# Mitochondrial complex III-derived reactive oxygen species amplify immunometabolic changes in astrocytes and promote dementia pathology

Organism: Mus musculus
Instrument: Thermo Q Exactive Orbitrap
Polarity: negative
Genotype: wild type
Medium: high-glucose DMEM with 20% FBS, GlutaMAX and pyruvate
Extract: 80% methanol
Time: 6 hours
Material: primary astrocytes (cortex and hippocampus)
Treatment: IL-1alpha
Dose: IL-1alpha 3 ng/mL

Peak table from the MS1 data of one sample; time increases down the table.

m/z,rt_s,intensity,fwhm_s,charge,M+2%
628.371,806,3.4e4,11,-,-
149.061,806,3.2e4,104,-,-
136.048,806,2.7e4,14,-,-
203.140,806,2.4e4,15,-,-
500.972,807,1.2e5,13,-,-
532.842,807,5.4e4,39,-,-
195.950,807,3.9e4,18,-,-
840.044,807,3.8e4,10,-,-
414.846,808,1.9e5,20,-,-
95.976,808,1.8e5,34,-,-
390.900,808,1.6e5,20,-,-
742.068,808,1.6e5,13,1,-
157.123,808,1.4e5,304,-,-
275.088,808,1.0e5,13,-,-
458.852,808,5.7e4,20,-,-
176.943,808,4.3e4,9,-,-
330.879,808,4.3e4,57,-,-
162.041,808,3.2e4,56,-,-
183.041,808,3.1e4,52,-,-
72.009,808,2.9e4,25,-,-
166.014,808,2.8e4,18,-,-
128.040,808,2.7e4,11,-,-
149.994,808,2.6e4,34,-,-
193.953,810,2.1e5,26,-,-
99.009,810,1.9e5,96,-,-
512.822,810,1.8e5,21,-,-
135.945,810,1.5e5,20,-,-
352.890,810,1.2e5,23,-,-
142.998,810,1.2e5,14,-,-
194.937,810,8.8e4,26,-,-
96.966,810,8.1e4,21,-,-
194.956,810,8.0e4,15,-,-
137.940,810,6.3e4,19,-,-
413.870,810,5.4e4,26,-,-
256.917,810,4.4e4,18,-,-
271.930,810,3.6e4,24,-,-
121.039,810,3.4e4,135,-,-
196.061,810,2.8e4,13,-,-
176.928,810,2.5e4,16,-,-
246.062,811,1.5e5,26,-,-
394.846,811,1.4e5,19,-,-
194.939,811,9.3e4,18,-,-
432.856,811,8.8e4,16,-,-
256.910,811,6.1e4,24,-,-
552.803,811,4.6e4,27,-,-
374.846,811,4.2e4,16,-,-
474.812,811,4.2e4,15,-,-
610.799,811,3.3e4,15,-,-
128.030,811,2.7e4,248,-,-
632.781,811,2.7e4,5,-,-
159.965,811,2.4e4,19,-,-
221.030,811,2.4e4,9,-,-
236.902,812,2.8e5,25,-,-
190.018,812,1.2e5,31,-,-
510.843,812,1.2e5,26,-,-
177.078,812,6.0e4,291,-,-
404.053,812,5.7e4,55,-,-
173.009,812,5.5e4,16,-,-
315.879,812,3.3e4,16,-,-
643.116,812,3.0e4,10,-,-
178.044,812,2.8e4,45,-,-
314.880,814,2.8e5,20,-,-
534.803,814,5.2e4,19,-,-
296.869,814,4.5e4,18,-,-
157.025,814,4.4e4,99,-,-
428.856,814,3.8e4,46,-,-
296.894,814,2.7e4,11,-,-
273.013,815,2.5e5,11,-,-
255.912,815,8.4e4,23,-,-
378.886,815,5.2e4,19,-,-
510.859,815,5.0e4,26,-,-
332.980,815,4.8e4,11,-,-
374.913,815,4.5e4,57,-,-
436.827,815,3.6e4,14,-,-
476.958,815,3.2e4,24,-,-
308.057,815,2.9e4,11,-,-
434.864,816,1.1e5,55,-,-
532.825,816,1.0e5,52,-,-
625.186,816,5.0e4,14,-,-
114.936,816,4.7e4,11,-,-
312.891,816,3.8e4,15,-,-
370.989,816,3.8e4,11,-,-
154.982,816,3.5e4,10,-,-
392.857,816,2.6e4,11,-,-
260.016,816,2.5e4,16,-,-
332.890,817,3.4e4,14,-,-
113.061,817,3.2e4,28,-,-
261.026,817,2.8e4,10,-,-
274.872,819,2.5e5,60,-,-
369.976,819,2.0e5,15,-,-
182.997,819,1.5e5,15,-,-
261.073,819,8.0e4,11,-,-
414.868,819,4.5e4,24,-,-
133.041,819,2.8e4,15,-,-
361.029,820,9.2e4,14,-,-
170.997,820,5.6e4,67,-,-
114.936,820,4.8e4,11,-,-
116.983,820,3.4e4,35,-,-
192.911,820,3.0e4,10,-,-
243.062,820,2.8e4,9,-,-
